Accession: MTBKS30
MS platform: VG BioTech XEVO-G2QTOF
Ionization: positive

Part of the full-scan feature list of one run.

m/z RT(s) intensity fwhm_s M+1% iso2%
604.246 288 5.1e2 1 - -
762.264 288 9.0e2 1 - -
661.245 288 3.3e2 1 - -
762.280 288 3.3e2 2 - -
186.954 288 3.6e2 2 - -
163.039 288 3.5e2 3 - -
652.232 288 3.4e2 1 - -
604.260 288 5.8e2 1 - -
527.203 289 3.6e2 1 - -
449.095 289 3.4e2 1 - -
663.251 289 5.2e2 2 - -
630.200 289 3.6e2 2 - -
634.224 289 4.4e2 1 - -
509.179 289 3.8e2 2 - -
837.274 290 4.0e2 1 - -
810.350 290 3.3e2 1 - -
527.193 290 4.3e2 2 - -
130.965 290 3.4e2 1 - -
691.228 290 7.3e2 1 - -
837.295 290 3.4e2 1 - -
565.204 291 3.4e2 1 - -
836.271 291 8.8e2 2 - -
818.262 291 5.5e2 1 - -
761.247 291 5.1e2 1 47 -
565.214 291 5.0e2 2 - -
691.221 291 4.6e2 1 - -
836.286 291 7.6e2 1 - -
207.160 291 4.8e2 2 - -
191.144 291 4.2e2 3 - -
569.245 291 3.4e2 1 - -
818.294 291 5.3e2 1 - -
209.154 291 4.7e2 1 - -
112.018 292 4.3e2 2 - -
186.958 292 4.4e2 2 - -
551.238 292 3.4e2 0 21 -
302.123 292 3.3e2 3 - -
581.208 292 4.1e2 2 - -
301.623 292 7.8e2 1 - -
111.020 292 9.1e2 16 - -
602.258 292 4.9e2 1 - -
630.198 292 6.5e2 3 - -
630.208 292 6.9e2 1 - -
553.241 293 5.0e2 2 - -
501.215 293 3.5e2 2 - -
110.019 293 5.1e2 2 - -
483.194 293 4.7e2 1 - -
602.254 294 5.1e2 0 - -
602.244 294 5.9e2 1 - -
651.217 294 5.9e2 1 - -
301.625 294 8.5e2 2 - -
130.966 294 4.3e2 2 - -
611.181 294 3.6e2 1 - -
629.187 294 3.5e2 1 - -
501.205 294 4.1e2 1 21 -
209.154 294 4.7e2 1 - -
483.197 294 5.4e2 1 22 -
834.293 294 3.5e2 1 - -
511.197 295 7.9e2 3 - -
110.021 295 3.6e2 1 - -
112.018 295 4.1e2 4 - -
502.267 295 4.1e2 1 - -
440.193 295 3.4e2 1 - -
609.163 295 9.3e2 3 - -
209.152 295 4.8e2 3 - -
449.108 295 5.8e2 5 - -
133.103 295 6.7e2 1 - -
421.184 295 5.9e2 1 - -
650.217 295 6.1e2 1 - -
133.101 296 6.8e2 3 15 -
611.174 296 3.8e2 2 27 -
163.039 296 6.6e2 1 - -
618.238 296 5.9e2 2 - -
421.178 296 3.8e2 1 - -
618.230 296 5.3e2 2 - -
629.191 296 4.4e2 1 - -
511.189 296 3.3e2 1 - -
581.199 296 4.8e2 1 - -
495.161 296 5.2e2 1 29 -
110.020 296 4.7e2 3 - -
621.248 297 4.6e2 0 - -
836.269 297 4.5e2 1 - -
581.204 297 5.7e2 1 - -
836.279 297 5.9e2 2 - -
128.951 298 3.4e2 4 - -
169.977 298 4.4e2 2 - -
622.262 298 3.3e2 1 - -
649.207 298 3.3e2 1 - -
648.217 299 7.5e2 1 - -
609.173 299 7.1e2 1 - -
449.113 299 3.7e2 1 - -
565.184 299 3.5e2 2 - -
610.178 299 4.4e2 1 - -
629.179 299 3.5e2 1 - -
481.192 300 3.6e2 1 - -
621.266 300 3.2e2 1 - -
449.103 300 4.0e2 3 - -
563.192 300 3.3e2 2 - -
628.176 300 6.5e2 2 - -
565.169 300 4.0e2 1 - -
763.128 301 4.8e2 3 - -
666.195 301 5.7e2 1 - -
761.125 301 3.4e2 1 47 -
547.209 301 8.8e2 1 32 -
393.239 301 5.0e2 1 29 -
1152.375 302 5.1e2 1 - -
211.129 302 3.3e2 1 - -
449.116 302 3.2e2 1 - -
511.182 302 9.2e2 1 - -
648.219 302 3.6e2 1 - -
589.139 302 9.5e2 5 - -
628.159 302 7.1e2 1 28 -
163.039 302 5.1e2 2 - -
1153.342 302 7.8e2 2 - -
581.201 302 4.8e2 3 39 -
778.268 302 3.9e2 1 - -
1170.337 302 6.9e2 1 - -
586.244 302 5.8e2 1 - -
463.177 302 4.5e2 3 - -
1251.321 302 9.7e2 3 - -
529.184 302 6.4e2 1 43 -
1252.308 302 4.9e2 1 - -
565.203 302 3.7e2 1 - -
761.133 302 3.5e2 1 - -
481.185 302 7.9e2 3 - -
492.172 302 5.8e2 4 - -
171.150 302 4.3e2 1 - -
568.219 302 4.0e2 1 - -
666.187 302 7.4e2 4 - -
449.108 302 4.0e2 1 - -
153.128 303 3.8e2 1 - -
761.120 303 3.7e2 2 - -
175.147 303 3.4e2 2 - -
1053.367 303 3.7e2 3 52 -
649.179 303 3.2e2 1 32 -
610.165 303 6.4e2 1 - -
563.202 303 5.2e2 2 - -
481.175 303 3.5e2 1 - -
499.199 303 3.2e2 1 - -
1171.373 303 7.2e2 1 - -
481.192 303 7.7e2 1 - -
586.236 304 3.7e2 2 - -
1154.352 304 3.3e2 1 - -
530.194 304 3.3e2 3 - -
1071.391 304 4.8e2 3 - -
1153.380 304 4.5e2 1 - -
548.206 304 4.2e2 3 - -
163.039 304 4.6e2 2 - -
1153.346 304 4.3e2 1 - -
221.118 304 4.4e2 1 - -
563.188 304 4.0e2 2 - -
763.118 304 3.4e2 1 - -
529.179 305 3.7e2 1 - -
1251.296 305 5.3e2 1 - -
761.137 305 3.5e2 1 - -
725.374 305 6.0e2 2 57 -
1152.351 305 5.8e2 1 - -
595.178 305 5.0e2 1 - -
666.182 305 3.6e2 2 - -
614.207 306 7.5e2 1 - -
1250.328 306 3.6e2 0 - -
497.216 306 9.4e2 3 29 -
547.190 306 4.1e2 1 - -
1257.364 306 6.2e2 1 - -
111.019 306 3.4e2 1 - -
560.268 306 4.6e2 2 - -
515.231 306 3.5e2 2 - -
595.188 306 5.3e2 2 - -
485.254 306 3.3e2 1 - -
1256.383 306 9.4e2 1 - -
635.213 306 6.0e2 1 - -
1134.322 307 3.6e2 1 - -
1257.382 307 7.8e2 1 - -
497.224 307 5.8e2 1 - -
1133.331 307 7.6e2 2 - -
635.232 307 4.0e2 2 - -
1259.372 307 3.4e2 1 - -
1151.344 307 3.4e2 1 - -
642.183 307 9.4e2 1 - -
1257.368 307 8.4e2 2 - -
511.174 307 5.2e2 1 - -
763.149 307 3.3e2 1 24 -
547.195 307 3.3e2 1 - -
650.172 307 5.0e2 1 - -
615.194 308 4.3e2 3 - -
497.217 308 4.3e2 1 - -
1134.346 308 3.9e2 3 - -
1116.336 308 5.8e2 1 - -
528.196 308 5.6e2 2 - -
1258.365 308 5.0e2 3 - -
1089.401 308 4.8e2 1 - -
550.211 308 5.6e2 2 - -
1116.323 308 8.1e2 4 - -
650.179 308 7.9e2 2 - -
1019.353 308 6.8e2 1 - -
582.215 308 4.2e2 2 - -
463.166 308 4.2e2 2 - -
598.233 308 3.9e2 1 - -
512.190 308 3.4e2 4 30 -
1089.381 309 8.6e2 0 - -
610.162 309 4.1e2 1 - -
566.192 309 4.7e2 1 - -
545.188 309 3.9e2 2 - -
663.114 309 9.4e2 1 - -
493.178 309 7.4e2 4 - -
663.101 309 4.2e2 1 - -
1133.346 309 3.5e2 1 - -
1089.392 309 6.4e2 2 - -
550.205 309 5.3e2 3 - -
1019.369 309 4.9e2 2 - -
627.261 309 4.9e2 2 - -
591.134 309 3.3e2 1 - -
566.200 309 5.3e2 3 - -
538.214 309 3.5e2 2 - -
465.236 309 3.5e2 1 - -
333.099 310 4.3e2 2 - -
483.245 310 4.1e2 1 - -
362.096 310 7.4e2 4 - -
493.166 310 4.1e2 1 - -
623.145 310 5.6e2 2 - -
651.188 310 3.4e2 1 - -
1090.389 310 6.2e2 1 - -
582.205 310 3.5e2 0 - -
819.282 310 3.5e2 2 - -
447.219 310 3.4e2 2 - -
463.176 310 7.1e2 1 - -
598.235 310 6.6e2 1 - -
1089.368 310 6.9e2 2 34 -
483.183 310 3.4e2 0 - -
818.288 310 7.9e2 3 - -
314.140 310 5.9e2 2 - -
465.225 310 4.8e2 1 - -
650.190 310 4.6e2 0 - -
643.187 310 4.5e2 2 - -
619.156 311 3.8e2 1 - -
663.114 311 7.2e2 5 - -
642.166 311 4.0e2 0 - -
362.092 311 3.6e2 1 - -
483.231 311 3.6e2 1 - -
158.961 311 6.1e2 6 - -
581.198 311 6.8e2 1 - -
1115.336 311 5.3e2 3 - -
598.237 311 3.7e2 1 - -
623.135 311 3.4e2 3 - -
158.965 312 4.5e2 1 - -
537.219 312 6.6e2 3 - -
649.185 312 7.2e2 2 - -
663.125 312 5.2e2 2 - -
1019.369 314 3.8e2 4 - -
1018.338 314 7.6e2 1 - -
564.193 314 5.2e2 1 - -
439.280 314 4.0e2 2 - -
457.295 314 3.9e2 3 - -
1115.304 314 3.5e2 2 - -
473.169 314 3.4e2 2 - -
361.098 314 3.4e2 1 - -
670.221 314 3.3e2 1 - -
623.142 314 3.3e2 2 - -
111.020 314 6.1e2 7 - -
564.212 314 3.7e2 0 - -
627.181 314 4.7e2 1 - -
763.261 314 4.5e2 2 - -
525.181 314 3.8e2 1 - -
1118.334 315 4.0e2 1 - -
494.196 315 3.5e2 1 - -
163.038 315 3.3e2 3 - -
1019.352 315 3.8e2 1 - -
627.174 315 5.9e2 1 - -
690.224 315 5.1e2 1 - -
598.205 315 6.7e2 3 - -
595.197 315 3.5e2 3 - -
1117.341 315 5.1e2 2 62 -
690.237 315 4.8e2 1 - -
749.133 315 3.7e2 1 - -
491.177 315 7.7e2 1 - -
527.196 315 4.2e2 2 - -
636.319 316 7.7e2 2 36 -
484.201 316 9.1e2 1 - -
627.175 316 4.2e2 2 - -
599.213 316 3.8e2 2 - -
595.182 316 7.7e2 3 - -
1120.369 316 4.8e2 1 - -
1139.346 316 7.6e2 1 62 -
449.203 316 3.8e2 1 - -
163.039 316 3.8e2 2 - -
594.138 317 3.5e2 1 - -
612.162 317 3.4e2 4 - -
466.198 317 9.2e2 1 - -
513.200 317 8.2e2 2 - -
598.207 317 4.8e2 1 - -
818.279 317 7.4e2 2 - -
530.212 317 6.0e2 3 25 -
643.383 317 4.3e2 1 - -
1217.348 317 5.4e2 1 99 -
1140.383 317 5.1e2 1 - -
1217.307 317 8.2e2 1 73 -
573.144 317 7.5e2 1 - -
636.329 317 5.2e2 1 - -
225.148 317 3.5e2 1 - -
449.194 318 5.8e2 2 - -
195.136 318 3.6e2 2 - -
818.302 318 4.0e2 1 37 -
467.171 318 6.5e2 3 - -
1039.414 318 4.5e2 1 - -
475.174 318 6.0e2 2 - -
747.142 318 5.6e2 2 - -
1039.387 318 5.4e2 2 - -
632.184 318 5.2e2 1 - -
1120.384 318 3.5e2 3 - -
1219.318 318 3.5e2 2 - -
1217.324 318 9.5e2 4 - -
467.197 318 4.7e2 2 - -
650.196 318 3.8e2 1 - -
1140.385 318 4.7e2 1 - -
761.253 318 4.1e2 1 - -
616.299 318 4.0e2 1 - -
650.184 319 7.1e2 1 - -
510.196 319 5.5e2 1 - -
1119.329 319 5.1e2 1 - -
475.167 319 3.5e2 2 - -
914.800 319 3.4e2 1 - -
449.197 319 4.2e2 1 - -
651.201 319 4.2e2 1 35 -
449.105 319 3.7e2 2 - -
583.217 319 5.8e2 1 - -
485.255 319 3.7e2 2 - -
535.215 319 3.4e2 1 - -
1138.398 319 8.7e2 1 - -
554.248 319 6.8e2 1 - -
453.266 319 6.4e2 1 - -
610.714 319 5.2e2 3 - -
533.256 319 3.3e2 2 - -
125.061 320 3.6e2 1 - -
594.156 320 6.7e2 1 - -
535.202 320 4.1e2 3 - -
439.252 320 3.5e2 1 - -
225.152 320 3.4e2 3 - -
419.228 320 3.4e2 1 - -
535.238 320 4.2e2 1 - -
607.156 320 3.3e2 1 - -
307.172 320 5.7e2 2 27 -
125.058 320 5.5e2 2 - -
363.108 320 9.0e2 1 - -
466.198 320 4.8e2 1 - -
1021.382 320 4.2e2 2 41 -
613.268 320 4.1e2 2 - -
202.117 320 4.7e2 3 31 -
467.240 320 3.6e2 2 - -
650.203 320 6.9e2 1 - -
431.221 320 4.5e2 3 - -
555.238 320 4.1e2 2 - -
566.222 321 4.5e2 1 - -
583.223 321 7.4e2 4 - -
517.188 321 3.4e2 2 - -
158.962 321 6.8e2 2 - -
428.189 321 6.6e2 2 - -
125.061 321 4.8e2 1 - -
552.248 321 7.7e2 1 - -
276.624 321 5.3e2 3 - -
576.295 321 5.3e2 2 - -
311.239 321 4.7e2 1 21 -
737.337 321 7.6e2 2 - -
581.208 321 4.6e2 3 - -
552.228 321 5.8e2 1 - -
612.253 321 5.9e2 1 - -
555.251 321 3.5e2 1 - -
613.196 321 5.7e2 4 - -
632.282 321 5.2e2 2 - -
659.375 321 3.3e2 2 - -
737.351 321 5.2e2 2 - -
579.183 322 5.0e2 1 - -
628.265 322 4.6e2 1 - -
169.088 322 4.1e2 2 - -
110.020 322 3.7e2 1 - -
651.188 322 3.6e2 1 - -
449.108 322 3.4e2 1 - -
595.184 322 5.1e2 2 - -
646.260 322 3.4e2 2 - -
650.177 322 4.2e2 1 - -
465.187 322 3.7e2 1 - -
547.190 322 4.0e2 1 - -
111.021 322 6.3e2 3 - -
512.207 323 9.5e2 1 - -
495.210 323 3.5e2 1 - -
185.154 323 6.5e2 2 - -
510.193 323 4.5e2 1 - -
510.171 323 3.4e2 1 - -
155.108 323 3.8e2 1 - -
549.221 323 3.6e2 1 - -
495.200 323 7.1e2 3 - -
513.213 323 7.9e2 1 23 -
153.128 323 3.5e2 0 - -
610.271 324 4.4e2 1 34 -
167.143 324 5.2e2 3 - -
608.160 324 4.3e2 1 - -
579.198 324 9.0e2 1 43 58
580.191 324 4.6e2 1 - -
548.205 324 4.0e2 2 - -
481.227 324 3.6e2 1 - -
169.088 324 6.0e2 1 - -
1154.340 324 5.1e2 1 - -
